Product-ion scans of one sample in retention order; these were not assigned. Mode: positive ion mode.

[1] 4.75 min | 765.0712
<pre>
110.069[0.17]
129.102[0.53]
157.134[0.15]
159.093[0.25]
164.119[0.16]
166.060[0.28]
169.131[0.16]
186.129[0.18]
199.107[0.22]
209.138[0.56]
214.118[0.35]
220.106[0.23]
237.136[1.00]
238.137[0.17]
272.151[0.18]
272.175[0.15]
298.172[0.14]
310.139[0.16]
347.159[0.16]
350.220[0.32]
352.202[0.16]
355.173[0.15]
373.165[0.17]
381.201[0.14]
389.221[0.15]
451.261[0.18]
452.258[0.14]
553.097[0.16]
587.326[0.15]
602.023[0.15]
631.334[0.23]
633.346[0.19]
668.367[0.13]
684.374[0.26]
696.965[0.15]
739.905[0.16]
</pre>

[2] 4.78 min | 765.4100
<pre>
129.103[0.28]
136.073[0.23]
159.091[0.32]
166.061[0.40]
169.082[0.20]
173.092[0.17]
173.129[0.17]
186.122[0.25]
209.141[0.17]
214.116[0.29]
220.107[0.37]
221.109[0.17]
227.103[0.24]
237.134[1.00]
258.147[0.18]
269.166[0.20]
303.128[0.17]
328.167[0.18]
341.181[0.17]
350.217[0.27]
351.220[0.17]
356.138[0.18]
397.151[0.22]
426.225[0.18]
451.264[0.18]
498.301[0.23]
502.252[0.22]
540.005[0.24]
602.019[0.26]
622.028[0.18]
624.323[0.20]
673.882[0.23]
677.961[0.17]
695.968[0.24]
696.370[0.19]
739.950[0.17]
</pre>

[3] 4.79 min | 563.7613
<pre>
107.048[0.13]
110.073[0.23]
120.080[0.19]
129.103[0.08]
131.080[0.10]
136.075[0.25]
159.073[0.08]
174.092[0.12]
185.128[0.08]
187.105[0.13]
192.101[0.27]
195.077[0.08]
201.125[0.10]
207.121[0.09]
212.114[0.09]
235.118[0.62]
237.121[1.00]
238.125[0.25]
242.119[0.08]
257.138[0.14]
265.119[0.23]
266.124[0.17]
282.108[0.11]
283.138[0.12]
295.122[0.09]
313.188[0.10]
337.196[0.09]
382.143[0.10]
382.193[0.16]
410.148[0.10]
447.731[0.09]
485.246[0.14]
497.206[0.17]
498.215[0.09]
513.253[0.13]
529.251[0.11]
</pre>

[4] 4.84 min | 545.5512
<pre>
110.071[0.41]
129.102[0.42]
130.065[0.16]
132.080[0.21]
138.127[0.12]
157.131[0.12]
159.091[1.00]
164.119[0.16]
166.060[0.50]
170.060[0.17]
171.110[0.14]
186.122[0.33]
199.107[0.15]
209.136[0.31]
220.107[0.37]
227.100[0.26]
232.126[0.18]
237.133[0.83]
238.135[0.18]
240.136[0.15]
251.117[0.11]
251.149[0.24]
267.181[0.12]
285.190[0.17]
290.160[0.12]
332.207[0.12]
343.196[0.11]
350.216[0.33]
351.219[0.15]
355.178[0.22]
356.148[0.13]
372.202[0.14]
451.268[0.16]
471.268[0.19]
484.246[0.12]
516.310[0.22]
</pre>

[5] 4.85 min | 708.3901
<pre>
120.081[0.73]
129.104[0.66]
159.091[0.27]
166.062[0.20]
185.096[0.20]
187.071[0.20]
207.112[0.24]
213.085[0.34]
216.134[0.30]
217.118[0.40]
220.110[0.21]
223.106[0.17]
233.164[1.00]
234.110[0.19]
234.164[0.21]
237.134[0.33]
244.085[0.26]
261.157[0.83]
262.166[0.34]
270.141[0.18]
276.116[0.19]
299.174[0.32]
310.174[0.24]
321.120[0.19]
330.180[0.59]
333.198[0.19]
353.182[0.22]
372.188[0.21]
397.232[0.23]
438.242[0.23]
446.210[0.18]
459.239[0.20]
472.281[0.19]
527.280[0.19]
584.344[0.20]
632.870[0.20]
</pre>

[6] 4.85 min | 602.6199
<pre>
110.071[0.65]
120.081[0.21]
129.102[0.49]
136.074[0.18]
156.075[0.79]
157.134[0.23]
167.083[0.23]
169.099[0.20]
181.111[0.26]
184.105[0.30]
185.126[0.19]
187.105[0.24]
191.122[0.22]
196.106[0.26]
201.122[0.24]
209.098[0.20]
209.127[0.18]
212.102[1.00]
213.103[0.30]
215.099[0.27]
215.131[0.18]
227.111[0.27]
231.063[0.26]
258.142[0.30]
272.163[0.21]
283.139[0.57]
322.185[0.37]
330.130[0.70]
351.199[0.25]
364.175[0.32]
367.179[0.18]
368.224[0.25]
384.182[0.19]
425.207[0.21]
471.223[0.18]
538.238[0.21]
</pre>

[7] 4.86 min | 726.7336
<pre>
110.071[0.25]
120.079[0.13]
126.057[0.15]
129.102[0.56]
159.091[0.33]
166.060[0.61]
168.083[0.15]
171.109[0.14]
173.091[0.23]
181.094[0.14]
186.124[0.35]
209.137[0.19]
220.107[0.48]
223.155[0.14]
237.132[1.00]
240.136[0.17]
244.098[0.13]
251.146[0.23]
254.150[0.15]
258.136[0.15]
286.174[0.19]
331.191[0.15]
350.217[0.49]
351.221[0.21]
352.201[0.19]
355.171[0.16]
356.138[0.15]
372.202[0.24]
380.193[0.16]
451.265[0.35]
452.273[0.26]
462.233[0.14]
547.783[0.21]
578.305[0.14]
579.306[0.14]
622.025[0.20]
</pre>

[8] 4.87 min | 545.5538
<pre>
110.071[0.38]
129.102[0.70]
130.067[0.21]
132.080[0.18]
159.091[0.99]
160.094[0.17]
164.117[0.14]
166.060[0.61]
167.115[0.13]
170.060[0.19]
171.112[0.12]
186.123[0.42]
199.105[0.15]
209.138[0.20]
215.101[0.14]
220.108[0.45]
221.113[0.11]
223.154[0.16]
227.103[0.21]
232.130[0.19]
237.133[1.00]
238.136[0.16]
251.150[0.20]
267.178[0.15]
285.190[0.17]
350.217[0.50]
351.220[0.12]
352.198[0.14]
355.174[0.11]
356.145[0.13]
372.201[0.11]
400.215[0.12]
451.262[0.18]
471.266[0.14]
484.240[0.11]
516.312[0.15]
</pre>

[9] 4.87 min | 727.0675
<pre>
110.072[0.37]
129.101[0.69]
130.063[0.16]
155.120[0.15]
159.091[0.40]
166.060[0.80]
170.059[0.16]
186.119[0.29]
198.075[0.19]
209.138[0.45]
215.103[0.27]
220.109[0.45]
223.155[0.23]
227.101[0.28]
232.126[0.22]
237.134[1.00]
238.134[0.17]
240.128[0.26]
251.149[0.23]
286.173[0.15]
350.217[0.52]
351.221[0.18]
352.192[0.17]
356.131[0.19]
380.181[0.31]
430.231[0.15]
451.264[0.30]
452.259[0.17]
459.291[0.17]
516.313[0.40]
544.774[0.16]
547.298[0.15]
588.304[0.15]
642.309[0.19]
688.372[0.16]
702.402[0.24]
</pre>

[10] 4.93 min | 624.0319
<pre>
289.941[0.01]
331.951[0.01]
393.969[0.03]
413.976[0.01]
415.970[0.02]
455.986[0.03]
475.991[0.03]
477.987[0.04]
540.005[0.11]
541.007[0.01]
558.014[0.04]
622.029[1.00]
624.031[0.02]
</pre>

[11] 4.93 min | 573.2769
<pre>
110.071[0.20]
120.078[0.20]
127.085[0.13]
129.102[0.14]
132.101[0.41]
152.056[0.13]
155.113[0.16]
159.076[0.28]
169.097[0.22]
187.103[0.15]
203.138[0.14]
204.142[0.21]
212.102[1.00]
213.102[0.13]
215.104[0.45]
225.165[0.13]
229.128[0.22]
229.174[0.17]
237.132[0.24]
238.116[0.21]
249.121[0.13]
251.151[0.13]
267.124[0.20]
280.137[0.29]
283.140[0.68]
284.134[0.13]
330.127[0.55]
331.131[0.26]
348.703[0.13]
351.206[0.14]
372.157[0.13]
396.218[0.15]
404.205[0.16]
408.726[0.13]
410.871[0.14]
451.292[0.14]
</pre>

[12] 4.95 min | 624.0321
<pre>
289.942[0.01]
331.952[0.01]
351.958[0.02]
393.969[0.03]
413.975[0.02]
415.971[0.02]
455.987[0.02]
475.992[0.03]
477.987[0.05]
540.005[0.13]
541.005[0.02]
558.014[0.04]
622.029[1.00]
624.033[0.02]
</pre>

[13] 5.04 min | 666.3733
<pre>
99.125[0.04]
110.073[0.04]
115.090[0.03]
129.101[0.05]
130.049[0.07]
130.066[0.06]
133.070[0.04]
136.076[0.05]
147.078[0.07]
156.078[0.04]
159.084[0.04]
160.099[0.04]
166.066[0.04]
183.115[0.05]
186.088[0.04]
195.113[0.04]
227.174[0.05]
228.186[0.03]
293.202[0.04]
389.201[0.03]
401.196[0.03]
406.026[0.04]
410.061[0.04]
410.218[0.03]
432.122[0.03]
443.707[0.03]
477.991[0.04]
487.745[0.04]
512.369[0.03]
540.001[0.10]
622.027[1.00]
623.027[0.14]
626.401[0.03]
639.448[0.05]
640.446[0.03]
660.478[0.03]
</pre>

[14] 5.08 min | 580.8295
<pre>
71.974[0.22]
110.069[0.23]
120.078[0.69]
129.101[0.73]
130.106[0.20]
132.029[0.18]
132.102[0.39]
139.088[0.20]
173.128[0.87]
199.107[0.40]
201.121[0.50]
202.121[0.18]
207.109[0.21]
208.132[0.18]
213.114[0.23]
215.100[0.25]
216.098[0.21]
219.146[0.26]
227.102[1.00]
229.117[0.41]
231.150[0.27]
233.108[0.22]
242.189[0.18]
245.182[0.23]
268.145[0.21]
318.870[0.17]
346.194[0.17]
362.170[0.49]
374.172[0.56]
375.175[0.22]
391.198[0.22]
397.175[0.18]
426.275[0.27]
473.239[0.18]
495.184[0.18]
524.307[0.17]
</pre>

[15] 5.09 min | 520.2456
<pre>
110.071[1.00]
120.079[0.43]
136.074[0.61]
137.078[0.23]
138.075[0.15]
162.097[0.17]
166.060[0.23]
167.059[0.19]
192.102[0.32]
202.026[0.16]
207.122[0.28]
209.101[0.22]
212.109[0.18]
235.117[0.70]
236.121[0.18]
237.122[0.92]
237.164[0.16]
238.122[0.40]
241.952[0.15]
255.027[0.17]
257.138[0.41]
281.094[0.16]
285.132[0.46]
295.125[0.17]
317.193[0.15]
337.202[0.16]
339.199[0.20]
358.172[0.17]
364.177[0.18]
379.672[0.16]
382.185[0.36]
400.154[0.22]
410.136[0.18]
473.284[0.15]
497.213[0.27]
515.232[0.19]
</pre>

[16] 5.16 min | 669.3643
<pre>
102.053[0.08]
120.079[0.13]
129.100[0.13]
130.104[0.08]
133.082[0.06]
136.077[0.13]
159.081[0.07]
161.092[0.11]
171.078[0.06]
183.108[0.06]
186.093[0.08]
189.086[0.11]
201.121[0.17]
202.123[0.06]
212.100[0.06]
217.134[0.07]
226.155[0.07]
227.891[0.07]
229.120[0.09]
238.124[0.09]
244.128[0.12]
270.142[0.08]
274.102[0.06]
274.162[0.07]
276.170[0.07]
279.091[0.08]
288.141[0.09]
288.200[0.06]
373.177[0.06]
398.217[0.07]
413.195[0.08]
415.970[0.06]
477.983[0.12]
539.997[0.14]
622.026[1.00]
623.027[0.08]
</pre>

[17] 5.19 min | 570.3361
<pre>
104.105[0.41]
110.071[0.19]
115.011[0.16]
115.083[0.13]
120.082[0.25]
129.101[0.26]
132.100[0.13]
152.056[0.24]
155.061[0.14]
156.078[0.15]
157.130[0.13]
166.064[0.13]
184.073[1.00]
185.077[0.15]
186.123[0.13]
189.102[0.13]
192.073[0.19]
202.080[0.16]
202.125[0.13]
275.127[0.13]
281.123[0.13]
301.083[0.14]
320.135[0.14]
358.974[0.20]
380.870[0.13]
385.699[0.14]
388.844[0.14]
396.700[0.15]
413.209[0.13]
451.947[0.16]
503.119[0.15]
534.781[0.14]
546.158[0.14]
552.314[0.16]
567.367[0.13]
570.339[0.20]
</pre>

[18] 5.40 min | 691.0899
<pre>
104.053[0.30]
110.072[0.50]
120.080[0.89]
129.105[0.28]
136.075[0.35]
159.072[0.19]
167.084[0.16]
171.114[0.51]
173.127[0.20]
185.129[0.17]
185.167[0.16]
187.149[0.18]
199.111[0.31]
206.099[0.34]
207.113[0.22]
209.100[0.18]
228.134[0.24]
229.117[0.28]
230.149[0.30]
231.150[0.16]
233.165[0.21]
235.116[0.27]
238.120[0.17]
246.133[0.21]
251.121[1.00]
252.128[0.17]
263.099[0.19]
266.120[0.18]
279.113[0.35]
362.211[0.16]
364.166[0.16]
481.211[0.17]
540.013[0.31]
602.021[0.32]
622.034[0.24]
633.350[0.16]
</pre>

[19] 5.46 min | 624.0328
<pre>
331.952[0.02]
351.959[0.01]
353.954[0.01]
393.970[0.03]
413.975[0.02]
415.972[0.02]
455.986[0.02]
475.992[0.03]
477.988[0.05]
540.005[0.11]
541.007[0.02]
558.015[0.04]
622.029[1.00]
624.032[0.02]
</pre>

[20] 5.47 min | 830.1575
<pre>
102.054[0.30]
110.071[0.21]
120.080[0.41]
129.067[0.19]
129.102[1.00]
130.107[0.20]
136.075[0.24]
143.117[0.23]
149.072[0.28]
169.133[0.16]
173.129[0.35]
186.124[0.20]
187.145[0.34]
199.106[0.20]
201.123[0.37]
213.089[0.20]
226.118[0.17]
227.101[0.19]
228.171[0.18]
229.117[0.23]
230.151[0.16]
233.162[0.26]
239.147[0.18]
243.078[0.20]
243.138[0.17]
258.107[0.17]
260.105[0.65]
280.164[0.19]
300.115[0.39]
301.119[0.19]
373.187[0.32]
401.170[0.28]
471.251[0.16]
500.357[0.25]
676.375[0.19]
750.494[0.17]
</pre>

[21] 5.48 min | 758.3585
<pre>
102.055[0.20]
104.052[0.21]
110.071[0.39]
120.079[0.59]
129.102[1.00]
130.104[0.19]
136.075[0.55]
149.073[0.21]
157.098[0.22]
186.125[0.26]
187.141[0.29]
197.128[0.29]
201.085[0.17]
201.123[0.22]
213.155[0.18]
214.155[0.17]
215.138[0.24]
219.132[0.27]
226.117[0.20]
239.147[0.21]
240.130[0.17]
247.106[0.37]
260.106[0.35]
261.108[0.27]
261.156[0.35]
265.117[0.97]
275.103[0.42]
293.114[0.18]
304.125[0.21]
373.186[0.18]
375.162[0.20]
401.164[0.20]
403.157[0.18]
500.355[0.18]
520.255[0.17]
613.438[0.17]
</pre>

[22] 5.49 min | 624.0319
<pre>
331.953[0.02]
351.958[0.02]
393.969[0.02]
413.975[0.02]
415.970[0.02]
455.986[0.03]
475.991[0.03]
477.989[0.05]
540.004[0.12]
541.007[0.01]
558.015[0.04]
622.029[1.00]
624.033[0.02]
</pre>

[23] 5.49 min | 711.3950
<pre>
102.051[0.25]
104.051[0.37]
110.072[0.47]
115.051[0.26]
120.082[0.59]
121.085[0.23]
129.103[1.00]
136.074[0.58]
138.130[0.25]
156.078[0.19]
187.086[0.25]
191.116[0.32]
199.072[0.20]
199.183[0.23]
201.118[0.21]
213.155[0.20]
214.128[0.26]
216.105[0.21]
217.080[0.20]
220.122[0.25]
226.152[0.21]
227.174[0.42]
235.107[0.38]
243.138[0.22]
246.122[0.37]
261.159[0.25]
273.148[0.21]
314.223[0.24]
343.177[0.29]
371.165[0.22]
433.221[0.22]
434.203[0.20]
443.163[0.21]
481.745[0.20]
612.367[0.22]
655.349[0.19]
</pre>

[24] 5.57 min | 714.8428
<pre>
107.047[0.19]
120.083[0.16]
129.101[0.58]
130.067[0.25]
136.076[0.77]
201.088[0.23]
202.086[0.24]
221.094[0.26]
225.122[0.21]
235.114[0.19]
243.142[0.24]
247.108[0.56]
248.111[0.26]
251.150[0.26]
258.111[0.28]
265.117[1.00]
266.120[0.29]
269.121[0.18]
275.103[0.55]
283.140[0.15]
293.111[0.28]
301.152[0.15]
304.129[0.17]
329.144[0.15]
333.123[0.15]
350.129[0.20]
355.195[0.15]
375.168[0.17]
403.157[0.23]
404.161[0.18]
412.197[0.17]
453.232[0.18]
532.338[0.15]
566.313[0.31]
670.357[0.15]
695.348[0.20]
</pre>

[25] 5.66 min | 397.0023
<pre>
103.031[0.11]
113.962[0.11]
115.062[0.12]
115.958[0.23]
125.989[0.12]
133.062[0.19]
133.996[0.11]
159.009[0.22]
160.081[0.12]
169.030[0.14]
169.064[0.32]
169.095[0.13]
172.099[0.11]
185.950[0.12]
191.955[0.20]
204.031[1.00]
205.034[0.33]
207.031[0.14]
212.829[0.12]
220.027[0.67]
222.025[0.19]
225.042[0.10]
229.923[0.14]
243.054[0.10]
263.066[0.14]
267.952[0.12]
272.916[0.11]
277.976[0.14]
289.944[0.10]
295.237[0.11]
297.229[0.17]
312.927[0.18]
331.219[0.15]
373.963[0.18]
379.664[0.11]
393.981[0.12]
</pre>

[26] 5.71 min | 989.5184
<pre>
110.068[0.22]
114.057[0.16]
120.079[0.18]
129.102[0.60]
173.125[0.17]
201.089[0.23]
201.123[0.17]
216.139[0.24]
239.150[0.27]
240.097[0.62]
246.179[0.44]
258.106[0.95]
259.113[0.20]
297.194[0.16]
315.156[0.20]
329.184[0.64]
357.174[1.00]
357.240[0.16]
358.176[0.27]
377.214[0.29]
401.660[0.16]
428.211[0.84]
429.214[0.27]
430.224[0.33]
528.276[0.17]
569.741[0.16]
615.301[0.20]
652.660[0.16]
691.410[0.17]
736.817[0.16]
754.359[0.18]
794.408[0.16]
823.113[0.18]
842.057[0.18]
869.493[0.18]
989.512[0.40]
</pre>

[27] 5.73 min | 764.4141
<pre>
102.054[0.18]
110.069[0.13]
120.080[0.18]
129.065[0.16]
129.102[0.15]
136.075[0.36]
173.092[0.15]
173.128[0.15]
181.107[0.14]
183.112[0.30]
192.077[0.14]
199.105[0.29]
201.121[1.00]
202.124[0.20]
209.099[0.15]
229.116[0.18]
230.122[0.16]
235.143[0.19]
244.089[0.34]
256.137[0.13]
268.130[0.19]
282.144[0.13]
301.152[0.15]
318.163[0.38]
372.180[0.19]
385.183[0.12]
417.714[0.43]
418.218[0.38]
418.715[0.15]
426.212[0.23]
482.761[0.13]
499.749[0.22]
548.314[0.12]
687.364[0.13]
695.978[0.16]
737.375[0.15]
</pre>

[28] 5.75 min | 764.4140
<pre>
103.052[0.21]
110.073[0.37]
120.081[0.38]
121.084[0.15]
129.101[0.45]
132.079[0.17]
136.074[0.68]
138.092[0.16]
166.062[0.21]
171.112[0.31]
183.111[0.24]
185.089[0.32]
192.077[0.42]
199.104[0.49]
199.138[0.21]
200.104[0.16]
201.122[1.00]
202.124[0.19]
209.102[0.73]
211.106[0.18]
229.119[0.16]
231.095[0.26]
235.136[0.18]
243.139[0.15]
265.116[0.17]
268.129[0.23]
272.132[0.18]
280.136[0.23]
318.167[0.51]
319.171[0.15]
417.716[0.23]
426.227[0.15]
580.275[0.17]
597.866[0.16]
622.021[0.20]
695.962[0.19]
</pre>

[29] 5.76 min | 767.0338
<pre>
110.073[0.27]
120.079[0.24]
121.085[0.26]
129.103[0.55]
136.079[0.42]
159.089[0.22]
166.062[0.28]
171.114[0.29]
181.108[0.36]
183.112[0.35]
192.075[0.31]
199.105[0.69]
200.118[0.21]
201.120[0.53]
203.099[0.39]
208.106[0.20]
209.103[0.79]
210.107[0.31]
221.116[0.26]
240.138[0.20]
248.116[0.25]
256.126[0.26]
266.130[0.26]
272.115[0.26]
273.159[0.26]
280.136[0.29]
282.148[0.21]
318.165[1.00]
319.167[0.33]
492.259[0.28]
499.251[0.28]
551.306[0.29]
558.294[0.20]
629.260[0.26]
687.372[0.20]
743.845[0.21]
</pre>

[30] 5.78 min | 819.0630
<pre>
110.071[0.34]
120.080[0.34]
136.076[0.05]
157.096[0.05]
171.112[0.36]
181.105[0.07]
185.091[0.08]
192.074[0.06]
199.106[0.42]
200.109[0.10]
203.101[0.04]
209.102[0.08]
221.113[0.22]
231.097[0.08]
248.111[0.05]
266.124[0.11]
282.144[0.20]
294.116[0.06]
300.154[0.17]
318.165[1.00]
319.168[0.25]
337.196[0.26]
338.198[0.09]
365.193[0.22]
366.195[0.05]
408.233[0.19]
436.229[0.25]
437.227[0.07]
465.233[0.17]
466.238[0.05]
493.253[0.06]
521.728[0.06]
622.296[0.06]
756.361[0.05]
756.859[0.05]
785.366[0.05]
</pre>

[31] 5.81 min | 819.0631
<pre>
103.055[0.05]
110.072[0.20]
111.072[0.06]
120.080[0.31]
121.083[0.07]
129.102[0.09]
136.076[0.08]
153.105[0.05]
164.120[0.05]
171.112[0.29]
181.103[0.10]
186.090[0.05]
199.106[0.33]
200.110[0.05]
203.101[0.12]
209.100[0.13]
221.112[0.27]
231.097[0.10]
238.132[0.06]
266.124[0.05]
282.144[0.17]
300.155[0.12]
318.164[1.00]
319.168[0.14]
320.170[0.05]
337.157[0.06]
337.195[0.24]
338.201[0.05]
365.190[0.20]
366.196[0.05]
408.232[0.12]
436.229[0.18]
437.229[0.08]
465.231[0.10]
521.728[0.05]
622.290[0.09]
</pre>

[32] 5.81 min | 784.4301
<pre>
120.080[0.97]
129.102[0.85]
159.112[0.29]
171.077[0.40]
173.127[0.93]
185.163[0.35]
187.141[0.38]
189.088[0.49]
201.124[0.71]
207.096[1.00]
213.159[0.30]
215.138[0.80]
244.125[0.28]
270.144[0.54]
284.156[0.28]
288.152[0.28]
316.148[0.41]
320.179[0.31]
357.178[0.39]
432.231[0.31]
444.237[0.26]
472.260[0.28]
472.760[0.31]
481.272[0.24]
524.780[0.26]
557.299[0.31]
566.305[0.33]
566.810[0.29]
573.309[0.27]
591.312[0.25]
615.838[0.30]
616.339[0.42]
617.333[0.32]
704.391[0.53]
758.432[0.26]
775.428[0.27]
</pre>

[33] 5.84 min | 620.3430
<pre>
125.991[0.03]
129.102[0.05]
168.002[0.04]
173.126[0.03]
216.135[0.05]
267.941[0.04]
269.936[0.04]
274.931[0.03]
287.947[0.04]
289.944[0.06]
290.925[0.04]
291.938[0.05]
309.950[0.04]
311.947[0.04]
329.957[0.04]
331.954[0.10]
349.963[0.04]
351.958[0.06]
353.954[0.04]
373.964[0.04]
393.969[0.22]
394.973[0.03]
395.963[0.03]
411.981[0.04]
413.975[0.15]
415.971[0.15]
416.960[0.04]
455.986[0.19]
457.981[0.06]
475.992[0.21]
477.988[0.31]
478.981[0.04]
540.004[1.00]
541.007[0.11]
558.014[0.26]
559.015[0.05]
</pre>

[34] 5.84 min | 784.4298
<pre>
110.072[0.39]
120.081[0.38]
122.091[0.19]
129.102[0.28]
129.911[0.24]
156.075[0.28]
157.097[0.22]
159.078[0.28]
173.126[0.46]
185.127[0.23]
186.175[0.25]
187.070[0.22]
199.106[0.27]
215.135[0.24]
217.118[1.00]
218.121[0.18]
243.135[0.22]
245.127[0.35]
252.125[0.32]
265.124[0.40]
270.154[0.21]
300.126[0.21]
358.161[0.18]
391.215[0.27]
408.230[0.26]
412.225[0.20]
423.219[0.19]
475.947[0.20]
549.256[0.20]
554.239[0.26]
576.254[0.19]
577.334[0.18]
622.293[0.21]
680.370[0.20]
707.080[0.19]
760.458[0.19]
</pre>

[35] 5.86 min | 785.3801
<pre>
110.071[0.34]
120.079[0.23]
121.085[0.08]
129.101[0.10]
130.047[0.10]
136.076[0.11]
141.065[0.09]
157.095[0.13]
159.092[0.14]
181.103[0.13]
182.113[0.12]
197.129[0.09]
209.105[0.14]
212.104[0.09]
213.154[0.10]
217.117[1.00]
218.120[0.20]
219.129[0.08]
238.128[0.10]
243.136[0.08]
244.124[0.09]
320.127[0.08]
337.201[0.13]
338.193[0.08]
353.156[0.08]
364.186[0.11]
365.192[0.31]
397.202[0.08]
408.233[0.10]
429.169[0.09]
436.228[0.16]
477.231[0.11]
501.195[0.10]
622.293[0.12]
756.374[0.11]
757.194[0.08]
</pre>

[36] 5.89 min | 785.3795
<pre>
110.071[0.22]
111.078[0.11]
120.081[0.25]
129.103[0.14]
136.075[0.14]
163.161[0.07]
181.108[0.13]
187.128[0.09]
200.106[0.10]
209.101[0.08]
217.117[1.00]
218.120[0.09]
221.091[0.11]
231.082[0.13]
240.096[0.10]
245.127[0.08]
249.103[0.08]
266.126[0.13]
280.147[0.10]
287.134[0.11]
320.166[0.10]
326.168[0.08]
337.199[0.23]
338.199[0.08]
365.190[0.18]
366.202[0.09]
373.184[0.10]
398.170[0.07]
408.233[0.13]
418.212[0.09]
436.220[0.20]
504.918[0.08]
563.326[0.08]
649.014[0.08]
686.392[0.08]
778.388[0.10]
</pre>

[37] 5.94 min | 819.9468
<pre>
120.082[0.26]
129.099[0.43]
136.075[0.34]
155.115[0.24]
159.078[0.22]
171.076[0.37]
173.129[0.23]
187.143[0.19]
189.084[0.35]
207.096[1.00]
215.138[0.77]
227.103[0.19]
244.129[0.29]
254.150[0.31]
270.141[0.25]
288.155[0.22]
302.169[0.27]
314.205[0.33]
321.183[0.24]
365.206[0.20]
387.188[0.20]
458.245[0.24]
507.785[0.32]
551.800[0.34]
575.324[0.19]
592.822[0.42]
593.316[0.22]
601.816[0.34]
602.328[0.48]
628.852[0.25]
651.353[0.30]
651.860[0.42]
660.359[0.20]
662.351[0.25]
775.427[0.29]
776.434[0.27]
</pre>

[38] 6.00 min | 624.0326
<pre>
269.936[0.01]
331.953[0.02]
351.959[0.01]
393.968[0.03]
413.976[0.02]
415.971[0.02]
455.986[0.03]
475.992[0.03]
477.988[0.05]
540.004[0.13]
541.007[0.02]
558.014[0.04]
622.029[1.00]
624.031[0.02]
</pre>

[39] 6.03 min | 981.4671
<pre>
120.081[0.11]
129.066[0.03]
129.102[0.04]
132.081[0.03]
171.112[0.14]
199.106[0.24]
200.114[0.03]
221.112[0.11]
231.097[0.07]
245.127[0.06]
247.105[0.03]
265.117[0.11]
275.099[0.04]
282.142[0.11]
293.113[0.03]
300.154[0.14]
301.156[0.03]
318.165[1.00]
319.169[0.13]
320.172[0.03]
332.123[0.06]
350.128[0.04]
403.163[0.05]
421.171[0.05]
433.203[0.03]
465.233[0.13]
466.234[0.05]
532.198[0.03]
552.262[0.08]
575.759[0.03]
649.293[0.04]
734.333[0.03]
740.348[0.04]
740.845[0.05]
814.390[0.03]
981.470[0.05]
</pre>

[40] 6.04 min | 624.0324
<pre>
331.952[0.01]
351.959[0.01]
393.969[0.03]
413.975[0.02]
415.971[0.01]
455.986[0.02]
475.992[0.03]
477.988[0.04]
540.004[0.11]
541.006[0.01]
558.014[0.04]
622.029[1.00]
624.031[0.02]
</pre>

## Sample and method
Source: Homo sapiens
Mass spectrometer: maXis
Run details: method: aqueous extract, maXis; material: gastrointestinal mucosal biopsy or stool
Data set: Human dataset
Repository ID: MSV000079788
